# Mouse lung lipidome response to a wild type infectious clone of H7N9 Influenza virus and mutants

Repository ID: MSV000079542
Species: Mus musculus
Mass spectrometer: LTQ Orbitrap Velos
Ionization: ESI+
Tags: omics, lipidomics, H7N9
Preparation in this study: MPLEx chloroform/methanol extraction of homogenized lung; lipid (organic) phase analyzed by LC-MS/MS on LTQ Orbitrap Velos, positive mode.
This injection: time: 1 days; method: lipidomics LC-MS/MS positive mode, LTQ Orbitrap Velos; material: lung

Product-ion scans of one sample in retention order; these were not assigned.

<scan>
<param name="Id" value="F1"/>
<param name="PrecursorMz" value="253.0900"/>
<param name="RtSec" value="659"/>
<peak_mz>95.1183 111.0879 123.1035 127.1617 137.0949 140.9798 155.1395 165.2122 169.0463 175.0347 183.2079 189.1316 193.0200 193.7858 195.0965 197.1041 207.1581 211.0372 217.1383 221.1945 235.1391 236.1381</peak_mz>
<rel_int>35 40 49 30 45 33 33 34 61 32 36 56 113 59 301 77 138 466 237 31 999 79</rel_int>
</scan>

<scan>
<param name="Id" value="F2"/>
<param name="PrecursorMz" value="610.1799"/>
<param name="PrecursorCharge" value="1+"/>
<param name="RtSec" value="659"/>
<peak_mz>100.1114 149.0440 167.0544 221.0828 222.0113 225.0414 239.0934 266.9970 268.9753 281.0494 285.0078 299.0598 326.9649 344.9747 355.0676 359.0197 373.0810 400.9823 415.0341 418.9932 425.3222 489.0587</peak_mz>
<rel_int>15 174 38 285 11 24 140 44 11 179 311 190 12 52 999 16 14 110 80 58 20 14</rel_int>
</scan>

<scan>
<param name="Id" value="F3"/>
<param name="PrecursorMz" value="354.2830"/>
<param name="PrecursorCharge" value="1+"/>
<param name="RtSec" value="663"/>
<peak_mz>103.0628 175.0450 255.0959 267.0720 291.2158 294.1486 295.2306 296.1867 309.2227 313.0341 319.2135 336.3029 337.2189</peak_mz>
<rel_int>999 755 14 25 12 11 11 13 38 10 11 97 378</rel_int>
</scan>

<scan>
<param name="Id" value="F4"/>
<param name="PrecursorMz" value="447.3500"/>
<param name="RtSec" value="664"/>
<peak_mz>109.0086 149.0225 154.0306 160.7978 182.0407 214.0594 312.8708 339.6653 361.0230 375.6775 387.6653 391.1112 440.2674</peak_mz>
<rel_int>202 999 168 179 171 221 187 206 372 158 181 232 177</rel_int>
</scan>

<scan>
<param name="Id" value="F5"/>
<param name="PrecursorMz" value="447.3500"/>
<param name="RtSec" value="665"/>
<peak_mz>85.0974 99.0794 141.0175 148.9675 289.1035 307.1803 323.8922 342.9732 344.3553 388.3052 389.2350 391.1574 401.3156 402.2622 404.3573 405.2556 415.2935 429.2737 430.3038 431.0749 432.1194 439.9863</peak_mz>
<rel_int>156 148 628 75 999 524 35 47 31 33 57 67 38 77 30 29 33 320 110 818 28 30</rel_int>
</scan>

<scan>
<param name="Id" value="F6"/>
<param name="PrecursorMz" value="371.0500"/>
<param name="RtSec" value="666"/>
<peak_mz>111.1022 129.0206 147.0371 195.0269 209.1388 227.0586 241.1258 253.0744 259.1198 268.1763 294.9670 307.2936 311.1550 312.9997 325.2908 326.3234 328.9921 335.2977 352.4161 353.1446 354.2055 355.0499</peak_mz>
<rel_int>81 287 164 210 35 33 203 28 939 188 111 30 376 58 51 126 999 35 93 485 62 365</rel_int>
</scan>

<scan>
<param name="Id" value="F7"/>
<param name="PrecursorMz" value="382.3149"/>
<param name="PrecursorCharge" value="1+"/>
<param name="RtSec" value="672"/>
<peak_mz>101.0307 103.0339 175.0434 230.1841 237.0788 267.7711 280.2018 283.1136 284.3549 289.3251 294.2241 308.3081 319.3526 322.0931 323.1534 336.3335 337.2428 338.1395 341.0513 347.2375 364.2560 365.2935</peak_mz>
<rel_int>35 999 634 51 77 34 43 32 68 76 31 60 77 61 49 48 606 37 56 122 671 296</rel_int>
</scan>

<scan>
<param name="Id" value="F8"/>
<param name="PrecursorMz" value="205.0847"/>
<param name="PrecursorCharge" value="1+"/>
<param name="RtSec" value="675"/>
<peak_mz>109.0230 121.0783 123.0272 131.0733 135.0569 136.9457 146.9533 149.1425 150.9966 159.1574 160.1002 163.0916 164.0066 169.1784 173.0747 177.2264 187.1507 188.1430</peak_mz>
<rel_int>45 118 132 23 158 28 176 262 58 48 53 547 999 45 89 96 602 264</rel_int>
</scan>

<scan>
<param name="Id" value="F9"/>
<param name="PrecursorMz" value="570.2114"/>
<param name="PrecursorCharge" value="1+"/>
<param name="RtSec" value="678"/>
<peak_mz>269.2686 293.2900 311.2430 371.2728 385.3307 391.4062 449.2058 465.3327 483.2870 489.3870 503.7926 507.4727 509.3820 510.2894 512.3937 525.2839 526.0839 535.4675 552.3240 553.3702 558.4714 562.3979</peak_mz>
<rel_int>33 50 104 47 499 23 143 89 95 64 27 91 27 36 35 209 49 24 790 999 29 23</rel_int>
</scan>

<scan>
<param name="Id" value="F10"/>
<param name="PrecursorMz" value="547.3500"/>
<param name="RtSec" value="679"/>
<peak_mz>177.0145 256.2234 287.2629 361.3607 362.3288 417.4273 442.3176 449.0432 461.3320 466.4599 471.2148 483.7173 484.4316 485.3424 487.3606 491.3487 502.2238 503.2122 503.9585 511.5306 529.3410 530.3988</peak_mz>
<rel_int>21 24 18 22 224 21 25 32 19 21 31 23 28 17 43 27 220 42 18 46 521 999</rel_int>
</scan>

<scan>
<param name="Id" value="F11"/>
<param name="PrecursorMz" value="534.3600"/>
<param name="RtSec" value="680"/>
<peak_mz>98.8897 100.1113 104.1063 176.9905 184.0712 194.7648 195.0012 231.0533 304.7206 340.2881 375.1694 376.1731 377.1763 419.8559 431.2287 432.2351 433.2375 442.2424 488.2972 489.3003 516.2592 534.3582</peak_mz>
<rel_int>15 37 25 37 54 18 89 18 15 31 89 397 486 17 49 512 999 19 115 788 19 375</rel_int>
</scan>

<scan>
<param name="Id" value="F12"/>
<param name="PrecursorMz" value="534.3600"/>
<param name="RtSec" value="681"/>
<peak_mz>377.2155 431.3990 432.2674 433.3314 442.3812 471.4208 487.1597 488.3398 489.3514 490.3360 516.2972 517.3150</peak_mz>
<rel_int>12 18 92 174 12 19 13 144 999 21 76 38</rel_int>
</scan>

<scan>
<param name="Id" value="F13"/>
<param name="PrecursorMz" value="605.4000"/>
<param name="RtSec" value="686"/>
<peak_mz>167.1120 249.0882 265.2501 267.2925 321.3110 361.3124 486.3270 487.2673 506.1498 507.4145 519.2819 529.2784 531.4894 542.4160 545.7178 546.3805 547.3588 548.2156 559.5068 560.3225 587.3846 588.3577</peak_mz>
<rel_int>11 10 96 45 17 16 15 15 14 19 16 16 29 134 34 122 999 26 30 92 56 59</rel_int>
</scan>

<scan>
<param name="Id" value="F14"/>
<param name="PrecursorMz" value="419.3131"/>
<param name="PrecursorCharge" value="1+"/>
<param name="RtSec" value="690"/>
<peak_mz>85.0879 127.0554 149.1006 183.0511 237.2002 265.2809 275.1230 276.0957 293.1790 301.2206 326.8165 338.2693 356.1987 359.2156 360.2654 360.9789 363.3094 374.1080 383.2747 401.4758 402.3795 419.3082</peak_mz>
<rel_int>157 488 180 54 27 141 999 42 452 33 34 49 63 42 34 30 79 87 44 305 60 99</rel_int>
</scan>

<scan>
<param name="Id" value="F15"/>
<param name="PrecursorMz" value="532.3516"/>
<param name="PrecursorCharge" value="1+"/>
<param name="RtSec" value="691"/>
<peak_mz>319.1076 375.1703 431.2326 487.2948 532.3521</peak_mz>
<rel_int>48 999 827 280 51</rel_int>
</scan>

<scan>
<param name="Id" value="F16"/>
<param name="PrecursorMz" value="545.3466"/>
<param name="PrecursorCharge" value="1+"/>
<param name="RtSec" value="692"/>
<peak_mz>225.1236 298.8523 305.3491 308.3518 415.0176 420.2345 446.3748 447.4425 459.4985 460.9547 467.3621 469.4346 483.2801 485.4604 489.1699 499.2609 500.2625 503.1647 517.2668 527.3761 528.4979 536.8906</peak_mz>
<rel_int>115 204 111 142 128 177 114 134 172 100 101 181 102 199 283 106 182 214 175 999 392 136</rel_int>
</scan>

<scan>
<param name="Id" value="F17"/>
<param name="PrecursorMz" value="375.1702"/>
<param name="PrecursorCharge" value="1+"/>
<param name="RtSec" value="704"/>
<peak_mz>263.0454 319.1080 375.1703</peak_mz>
<rel_int>498 999 522</rel_int>
</scan>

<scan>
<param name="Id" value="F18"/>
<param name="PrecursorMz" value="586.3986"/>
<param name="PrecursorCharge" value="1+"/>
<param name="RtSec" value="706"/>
<peak_mz>229.1190 350.3336 410.6918 412.1335 431.3493 483.4026 487.3189 505.4683 512.5087 523.4020 525.5222 526.3244 530.3940 536.0700 538.0408 541.5176 544.4014 545.2062 551.4777 568.4176 569.5094 570.5806</peak_mz>
<rel_int>31 31 31 42 189 36 999 88 40 213 37 201 49 110 34 95 39 45 62 183 287 71</rel_int>
</scan>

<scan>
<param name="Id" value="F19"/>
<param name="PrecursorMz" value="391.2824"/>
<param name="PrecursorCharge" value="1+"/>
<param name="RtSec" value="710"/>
<peak_mz>71.0982 113.0559 148.9319 166.9764 219.2562 261.0775 278.0889 279.0740 333.0938 335.0599 347.1716 363.3400 373.3201 374.2984</peak_mz>
<rel_int>118 388 999 198 10 206 18 972 10 88 11 14 89 20</rel_int>
</scan>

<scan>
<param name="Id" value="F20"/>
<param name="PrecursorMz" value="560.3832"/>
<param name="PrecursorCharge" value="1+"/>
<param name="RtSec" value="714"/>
<peak_mz>311.2068 323.1024 403.3172 431.2406 450.3560 459.3465 468.0375 479.4225 486.4505 487.3109 488.4864 497.2924 500.2370 502.3674 504.3155 515.4430 516.3770 518.2388 525.4719 528.4163 542.4207 543.3450</peak_mz>
<rel_int>19 17 19 51 30 70 22 30 18 999 34 46 56 18 28 148 18 21 28 17 146 337</rel_int>
</scan>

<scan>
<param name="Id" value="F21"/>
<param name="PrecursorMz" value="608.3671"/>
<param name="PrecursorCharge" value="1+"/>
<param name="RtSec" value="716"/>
<peak_mz>342.3522 423.3966 489.2064 498.3968 510.6046 536.7880 541.5661 545.3293 546.3613 548.4303 549.3268 550.4543 551.4855 552.4456 558.2933 560.5165 563.2546 566.5734 567.3372 577.4420 590.3573 591.3867</peak_mz>
<rel_int>152 159 168 149 262 187 266 193 237 409 323 529 232 191 837 159 274 195 206 182 722 999</rel_int>
</scan>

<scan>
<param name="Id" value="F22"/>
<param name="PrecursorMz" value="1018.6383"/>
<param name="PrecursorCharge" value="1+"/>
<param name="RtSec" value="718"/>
<peak_mz>307.2561 403.4801 461.2741 472.3337 500.4977 507.1976 517.4760 531.2904 532.3231 535.2793 599.5741 608.3822 735.7510 920.6029 958.2032 962.3544 963.6075 970.5281 982.0963 997.2200 1001.0427 1003.6874</peak_mz>
<rel_int>20 21 16 16 22 22 21 999 939 15 21 16 13 28 12 25 132 14 12 33 26 33</rel_int>
</scan>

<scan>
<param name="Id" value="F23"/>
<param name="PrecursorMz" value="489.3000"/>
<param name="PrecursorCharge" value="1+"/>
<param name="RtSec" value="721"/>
<peak_mz>92.9300 131.9450 263.0446 264.0485 265.0518 319.1086 320.1109 321.1134 375.1725 376.1740 377.1764 377.7684 471.2612</peak_mz>
<rel_int>34 37 73 206 116 184 585 591 84 603 999 40 72</rel_int>
</scan>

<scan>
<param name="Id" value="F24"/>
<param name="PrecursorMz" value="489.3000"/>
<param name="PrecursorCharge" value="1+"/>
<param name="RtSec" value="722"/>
<peak_mz>375.1855 376.1606 377.1530 431.3102 432.3140 433.2337 433.8448</peak_mz>
<rel_int>13 72 106 33 317 999 55</rel_int>
</scan>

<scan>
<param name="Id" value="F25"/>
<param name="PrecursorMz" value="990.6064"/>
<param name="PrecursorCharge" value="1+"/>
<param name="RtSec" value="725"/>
<peak_mz>304.2983 375.4581 435.2960 448.2142 488.4690 503.2265 509.3550 531.3005 599.5917 646.5717 659.6381 678.6876 692.2963 730.6477 748.6465 784.4752 916.5771 928.9647 958.9960 959.6709 962.6752 973.7594</peak_mz>
<rel_int>367 794 538 476 456 838 553 680 999 604 429 431 803 556 567 777 460 965 444 386 478 650</rel_int>
</scan>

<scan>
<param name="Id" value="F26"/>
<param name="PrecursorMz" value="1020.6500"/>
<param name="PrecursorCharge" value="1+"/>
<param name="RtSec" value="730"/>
<peak_mz>271.9167 465.4267 532.4059 533.1483 534.4094 548.5121 581.4346 653.5908 658.5862 811.6895 835.3899 848.9955 873.5120 899.5112 912.6405 921.4869 924.4840 935.3918 953.4783 964.3588 977.9581 1002.6423</peak_mz>
<rel_int>510 354 375 591 426 248 372 290 263 333 259 328 304 370 937 999 654 351 537 517 485 690</rel_int>
</scan>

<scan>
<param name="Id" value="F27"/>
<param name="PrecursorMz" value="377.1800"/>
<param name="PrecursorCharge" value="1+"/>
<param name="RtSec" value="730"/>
<peak_mz>93.9445 106.1294 109.0392 117.0095 119.0856 147.0202 263.0455 264.0483 265.0509 270.8195 276.9304 319.1065 320.1112 321.0301 321.1136 377.1779</peak_mz>
<rel_int>12 13 12 59 13 32 111 370 496 13 13 32 336 17 999 426</rel_int>
</scan>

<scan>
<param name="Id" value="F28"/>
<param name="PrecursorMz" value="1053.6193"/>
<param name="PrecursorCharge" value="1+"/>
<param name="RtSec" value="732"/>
<peak_mz>251.2619 507.3472 549.3076 567.2914 570.2040 602.7337 622.5276 798.2650 857.7407 933.9586 960.2269 969.5399 973.7938 995.5956 997.3833 1009.6606 1010.3118 1017.6290 1021.5259 1035.4517 1036.1533 1036.8944</peak_mz>
<rel_int>504 498 453 603 482 308 334 431 443 325 439 519 557 999 650 963 469 456 464 815 616 683</rel_int>
</scan>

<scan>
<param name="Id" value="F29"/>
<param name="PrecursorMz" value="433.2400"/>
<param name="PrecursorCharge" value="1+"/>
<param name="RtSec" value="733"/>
<peak_mz>98.9837 117.0095 147.0196 147.1164 175.0144 176.0204 208.9511 210.9486 231.0754 244.9963 264.0471 265.0500 320.1104 321.0253 321.1120 331.1284 332.1319 353.2468 377.0906 377.1475 378.1540 388.1944</peak_mz>
<rel_int>999 75 53 25 57 17 27 37 15 27 53 23 59 53 88 90 218 20 47 209 19 20</rel_int>
</scan>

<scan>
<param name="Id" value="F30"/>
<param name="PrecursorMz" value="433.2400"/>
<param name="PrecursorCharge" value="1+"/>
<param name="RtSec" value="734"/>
<peak_mz>85.0850 127.1397 141.0482 149.0362 208.9557 210.9485 275.1790 279.2188 289.1988 318.9668 320.8957 321.7792 322.8729 376.1801 377.1789 378.1011 387.1765 388.1534 414.6731 415.3582 416.3203 417.1432</peak_mz>
<rel_int>22 22 22 18 19 22 31 31 40 44 256 19 196 261 999 40 66 658 24 73 35 17</rel_int>
</scan>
